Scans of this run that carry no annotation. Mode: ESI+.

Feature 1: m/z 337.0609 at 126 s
major (33-100%): 203.085 204.012 217.061 247.090 279.112. moderate (8-33%): 175.066 221.061 233.079 291.106 293.171. minor (0-8%): 132.024 138.086 146.046 160.051 178.034 213.061 235.081 275.071 277.092 278.084 319.116.

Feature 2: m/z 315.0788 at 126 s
major (33-100%): 182.099 257.163. moderate (8-33%): 239.145 271.208. minor (0-8%): 135.990 137.139 138.130 154.098 156.128 181.199 183.077 195.054 211.127 225.135 253.201 256.223 258.179.

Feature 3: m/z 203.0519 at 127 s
major (33-100%): 88.048 143.017 172.143 185.167. moderate (8-33%): 100.115 132.071 133.163 158.086 160.033 186.077. minor (0-8%): 62.063 83.097 105.110 114.103 117.143 126.156 134.022 157.035 167.215 171.187.

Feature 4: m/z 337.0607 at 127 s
major (33-100%): 203.111 204.037 217.134 247.128 279.153. moderate (8-33%): 175.088 221.100 233.102 291.122 293.171. minor (0-8%): 132.035 138.115 146.081 160.091 178.101 205.039 213.115 218.045 235.130 275.167 278.121 319.144.

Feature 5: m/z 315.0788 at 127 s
major (33-100%): 182.073 257.182. moderate (8-33%): 239.139. minor (0-8%): 136.063 137.121 138.110 154.120 156.143 163.162 181.181 183.061 195.088 211.107 213.192 225.193 253.190 256.141 258.172 271.176.

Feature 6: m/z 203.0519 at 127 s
major (33-100%): 88.110 100.124 116.105 143.010 158.113 160.071 172.057 185.128. moderate (8-33%): 117.115 125.131 126.134 129.104 145.138 146.035 159.042 171.099 175.138 185.988. minor (0-8%): 81.079 83.066 105.082 109.110 118.134 119.120 127.126 141.183 147.176 157.055.

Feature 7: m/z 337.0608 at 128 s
major (33-100%): 203.077 204.020 217.080 247.096 279.109. moderate (8-33%): 175.060 221.097 233.078 291.078 293.121. minor (0-8%): 132.030 138.103 146.025 160.064 178.031 205.026 213.066 235.089 248.112 275.088 277.066 319.154.

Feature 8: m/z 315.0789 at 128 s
major (33-100%): 182.024 257.088. moderate (8-33%): 239.090. minor (0-8%): 136.083 137.108 138.067 153.985 156.049 181.133 183.068 195.043 211.111 225.093 253.107 255.120 256.098 258.126 271.129.

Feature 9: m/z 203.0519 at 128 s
major (33-100%): 88.004 116.147 143.057 158.129 172.076 185.113. moderate (8-33%): 100.102 115.112 160.067 161.114 171.138 175.187 186.198. minor (0-8%): 105.080 107.054 110.114 112.131 117.097 121.075 130.056 135.024 137.066 145.957 150.119 157.084 159.022 167.164 187.164.

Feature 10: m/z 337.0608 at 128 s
major (33-100%): 203.114 204.036 217.112 247.121 279.147. moderate (8-33%): 175.111 221.128 233.131 291.153 293.180. minor (0-8%): 132.092 138.105 146.087 160.183 178.025 205.054 213.199 235.125 248.220 275.137 277.132 278.184 319.232.

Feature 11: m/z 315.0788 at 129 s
major (33-100%): 182.054 257.137. moderate (8-33%): 239.099 271.156. minor (0-8%): 136.044 137.101 138.063 154.085 156.146 181.137 183.052 195.084 207.081 211.080 225.082 253.149 255.128 256.150 258.130.

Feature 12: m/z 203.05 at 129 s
major (33-100%): 88.113 116.083 143.066 158.173 185.036 186.103. moderate (8-33%): 83.064 105.103 113.086 114.148 115.153 117.018 130.122 133.143 145.114 147.114 160.009 167.181 171.122 175.051. minor (0-8%): 70.050 99.091 112.149 118.154 146.166 187.179 188.174.

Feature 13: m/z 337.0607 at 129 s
major (33-100%): 203.135 204.064 217.124 247.145 279.177. moderate (8-33%): 132.092 175.117 221.129 233.130 291.141 293.184. minor (0-8%): 138.108 146.081 160.084 178.077 205.059 213.131 235.186 248.209 261.150 275.197 277.234 278.151 319.104.

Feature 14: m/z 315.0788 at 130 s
major (33-100%): 182.044 257.136. moderate (8-33%): 239.093. minor (0-8%): 136.067 137.093 138.076 154.001 156.039 181.067 183.027 195.039 211.045 225.086 253.115 255.124 256.135 258.097 271.145.

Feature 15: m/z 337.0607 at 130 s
major (33-100%): 203.100 204.048 217.116 247.123 279.150. moderate (8-33%): 175.107 221.135 233.116 291.122 293.202. minor (0-8%): 132.050 138.103 146.108 160.060 178.036 189.130 205.154 213.121 235.108 248.136 275.136 277.119 319.145.

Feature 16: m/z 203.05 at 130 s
major (33-100%): 88.096 129.141 143.002 158.202 172.159 185.076 186.063. moderate (8-33%): 105.081 115.132 125.165 128.055 133.054 157.165 159.103 160.129 171.194 173.083 175.040. minor (0-8%): 63.054 113.068 144.145 146.120 147.028 150.113 161.176 167.209 174.133 187.800.

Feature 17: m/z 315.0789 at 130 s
major (33-100%): 182.060 257.179. moderate (8-33%): 239.135. minor (0-8%): 136.111 137.148 138.127 154.112 156.180 163.095 181.196 183.057 195.126 211.117 225.141 253.168 255.247 256.199 258.182 271.209.

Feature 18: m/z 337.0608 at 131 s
major (33-100%): 203.098 204.033 217.070 247.108 279.164. moderate (8-33%): 175.079 221.082 233.098 291.097 293.148. minor (0-8%): 132.059 138.104 146.035 160.046 178.018 213.081 235.078 248.082 275.111 277.088 319.071.

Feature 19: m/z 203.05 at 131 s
major (33-100%): 88.105 143.141 172.165 185.156. moderate (8-33%): 105.102 115.126 116.145 117.055 126.156 159.124 160.124 175.011 186.120 188.062. minor (0-8%): 83.070 109.087 128.121 130.948 132.117 135.147 140.156 144.847 161.107 167.159 177.231 187.142.

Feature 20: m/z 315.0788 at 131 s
major (33-100%): 182.043 257.153. moderate (8-33%): 239.132. minor (0-8%): 136.036 137.108 138.047 154.086 156.068 181.085 195.052 211.082 225.127 253.148 255.102 256.138 258.132 271.171.

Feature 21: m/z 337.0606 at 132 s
major (33-100%): 203.077 204.041 217.073 247.111 279.163. moderate (8-33%): 175.072 221.087 233.081 291.110 293.157. minor (0-8%): 132.039 138.087 146.069 160.091 178.030 205.195 213.102 235.124 248.078 275.135 277.137 278.208 319.154.

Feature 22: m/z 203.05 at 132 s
major (33-100%): 88.091 116.146 143.126 158.137 160.085 172.190 175.131 185.136. moderate (8-33%): 105.061 115.085 117.088 118.113 129.168 130.134 133.167 146.089 157.109 159.190 161.149 171.110 186.122 188.143. minor (0-8%): 119.087 126.124 141.054 142.073 145.027 173.134.

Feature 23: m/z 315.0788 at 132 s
major (33-100%): 182.046 257.122. moderate (8-33%): 239.104 256.208 271.133. minor (0-8%): 136.055 137.097 138.059 154.004 156.023 181.079 183.073 195.058 211.091 225.081 253.157 258.107.

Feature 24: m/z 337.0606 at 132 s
major (33-100%): 203.095 204.031 217.079 247.099 279.111. moderate (8-33%): 175.087 221.083 233.093 291.125 293.160. minor (0-8%): 132.038 138.077 146.045 160.081 178.032 189.077 205.091 213.079 235.095 248.135 261.145 275.097 277.108 278.168 319.121.

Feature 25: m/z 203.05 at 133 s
major (33-100%): 116.133 143.050 158.162 172.134 185.110 186.032. moderate (8-33%): 70.079 118.161 129.122 133.146 145.066 150.116 157.147 159.066 160.083 167.085 171.137 175.188 188.154. minor (0-8%): 84.985 105.144 117.131 121.087 130.155 147.153 156.182 161.168 174.112.

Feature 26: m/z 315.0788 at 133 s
major (33-100%): 182.047 257.123. moderate (8-33%): 239.092. minor (0-8%): 136.024 137.109 138.058 154.029 156.022 181.090 183.031 195.111 211.051 225.086 253.119 255.090 256.151 258.129 271.166.

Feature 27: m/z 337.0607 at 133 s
major (33-100%): 203.065 203.995 217.062 247.103 279.119. moderate (8-33%): 175.060 221.073 233.063 291.053 293.141. minor (0-8%): 132.049 138.058 146.061 160.054 178.157 205.062 213.051 235.071 248.082 261.089 275.106 277.098 319.146.

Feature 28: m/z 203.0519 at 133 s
major (33-100%): 129.165 143.056 172.100 175.079 185.085. moderate (8-33%): 117.101 118.101 125.115 126.036 133.172 157.040 158.193 159.111 159.999 171.079 186.169. minor (0-8%): 72.061 91.100 105.011 113.142 120.099 130.123 131.136 132.075 147.122 165.073 170.173 173.086.

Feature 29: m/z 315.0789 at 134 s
major (33-100%): 182.054 257.120. moderate (8-33%): 239.116. minor (0-8%): 136.067 137.156 138.074 154.056 156.026 181.116 183.022 195.061 211.050 225.107 253.141 255.159 256.209 258.151 271.151.

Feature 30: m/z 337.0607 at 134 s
major (33-100%): 203.084 204.025 217.079 247.120 279.082. moderate (8-33%): 175.061 221.089 233.097 291.129 293.135. minor (0-8%): 132.049 138.100 146.051 160.055 178.035 205.004 213.056 235.147 248.034 261.137 275.119 277.114 278.126 280.154 319.129.

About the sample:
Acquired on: LTQ Orbitrap Velos (Thermo Scientific)
Preparation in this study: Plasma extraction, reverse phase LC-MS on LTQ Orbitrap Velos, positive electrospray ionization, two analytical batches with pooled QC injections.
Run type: pooled QC
Data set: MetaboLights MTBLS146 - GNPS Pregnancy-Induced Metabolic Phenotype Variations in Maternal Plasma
